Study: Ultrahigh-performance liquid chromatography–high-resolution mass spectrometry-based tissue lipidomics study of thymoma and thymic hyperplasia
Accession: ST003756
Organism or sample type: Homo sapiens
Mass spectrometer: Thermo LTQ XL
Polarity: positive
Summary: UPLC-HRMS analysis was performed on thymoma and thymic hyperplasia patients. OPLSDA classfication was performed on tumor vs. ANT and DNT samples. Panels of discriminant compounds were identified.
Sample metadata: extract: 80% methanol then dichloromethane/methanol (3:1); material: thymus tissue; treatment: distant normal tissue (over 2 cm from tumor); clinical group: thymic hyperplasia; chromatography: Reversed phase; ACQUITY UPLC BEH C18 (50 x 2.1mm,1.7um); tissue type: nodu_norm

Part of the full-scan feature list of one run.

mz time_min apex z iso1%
105.042 5.53 4.6e3 - -
378.999 5.55 1.2e4 - -
224.956 5.55 6.8e3 - -
517.427 5.55 5.4e3 - -
766.534 5.55 4.4e3 1 54
495.567 5.55 4.1e3 - -
398.986 5.55 4.0e3 - -
294.982 5.56 6.5e3 - -
272.937 5.56 5.7e3 - -
518.913 5.56 5.0e3 - -
318.942 5.56 4.7e3 - -
807.609 5.56 4.3e3 - -
832.582 5.58 2.9e4 1 57
802.593 5.58 1.5e4 1 40
283.018 5.58 1.1e4 - -
198.691 5.58 5.9e3 - -
111.091 5.60 7.1e4 - -
132.101 5.60 6.9e4 - -
494.564 5.60 1.1e4 - -
221.060 5.60 9.1e3 - -
806.538 5.60 7.7e3 - -
738.503 5.60 4.4e3 - -
918.599 5.60 3.9e3 - -
145.169 5.62 6.6e4 1 5
330.336 5.62 2.8e4 1 14
516.424 5.62 2.1e4 - -
756.583 5.62 4.1e3 - -
922.633 5.63 5.0e3 1 58
791.560 5.63 3.8e3 - -
196.815 5.65 7.5e3 - -
784.546 5.65 7.0e3 1 49
904.587 5.67 1.2e4 1 39
703.572 5.67 6.4e3 1 49
836.562 5.69 5.8e3 1 56
748.546 5.69 4.4e3 1 45
544.455 5.71 1.8e4 - -
386.377 5.71 5.8e3 1 29
721.582 5.74 1.4e4 1 28
194.060 5.74 5.5e3 - -
692.519 5.74 3.7e3 - -
930.604 5.76 5.5e3 1 53
139.050 5.78 4.5e3 - -
782.544 5.80 8.8e3 1 50
556.564 5.82 1.3e4 1 26
572.486 5.83 1.0e4 - -
118.122 5.83 4.2e3 - -
804.548 5.83 3.8e3 1 39
782.611 5.87 8.5e3 1 50
540.459 5.89 5.9e3 - -
273.493 5.89 5.3e3 - -
196.819 5.91 7.5e3 - -
715.571 5.91 5.0e3 1 33
541.491 5.91 4.1e3 - -
135.135 5.92 6.5e3 - -
198.691 5.92 5.0e3 - -
880.585 5.92 4.1e3 - -
764.519 5.94 2.4e4 1 47
541.550 5.94 1.8e4 - -
768.550 5.94 8.2e3 1 50
198.686 5.94 5.5e3 - -
782.602 5.94 5.0e3 - -
608.543 5.94 4.9e3 - -
794.741 5.94 4.0e3 - -
566.548 5.96 2.8e4 1 30
196.815 5.96 8.5e3 - -
540.555 5.98 2.7e4 - -
852.556 5.98 9.5e3 1 47
210.196 5.98 4.8e3 - -
196.819 6.03 5.9e3 - -
668.558 6.05 8.4e3 1 41
719.567 6.08 2.0e4 - -
541.155 6.08 5.2e3 - -
564.194 6.10 3.6e4 1 24
878.572 6.10 2.2e4 1 49
537.178 6.10 1.1e4 1 44
580.575 6.10 3.7e3 - -
540.157 6.13 3.1e4 1 11
536.188 6.13 1.4e4 1 50
720.570 6.13 6.6e3 - -
822.596 6.13 5.0e3 1 46
111.091 6.15 6.6e4 - -
494.491 6.15 9.8e3 1 39
241.252 6.17 3.9e4 1 9
283.299 6.17 3.6e4 1 14
631.493 6.19 5.7e3 1 41
539.547 6.19 3.7e3 - -
145.169 6.21 6.4e4 - -
744.257 6.21 4.8e3 1 57
740.520 6.22 3.4e4 1 39
760.509 6.22 2.6e4 1 44
661.641 6.22 7.1e3 - -
309.314 6.22 4.0e3 - -
156.149 6.24 6.2e3 - -
266.284 6.26 9.0e3 - -
196.810 6.26 6.4e3 - -
806.595 6.26 5.2e3 - -
632.606 6.28 4.4e3 - -
714.503 6.30 7.2e3 1 54
118.086 6.32 7.3e4 - -
760.198 6.34 1.3e4 1 51
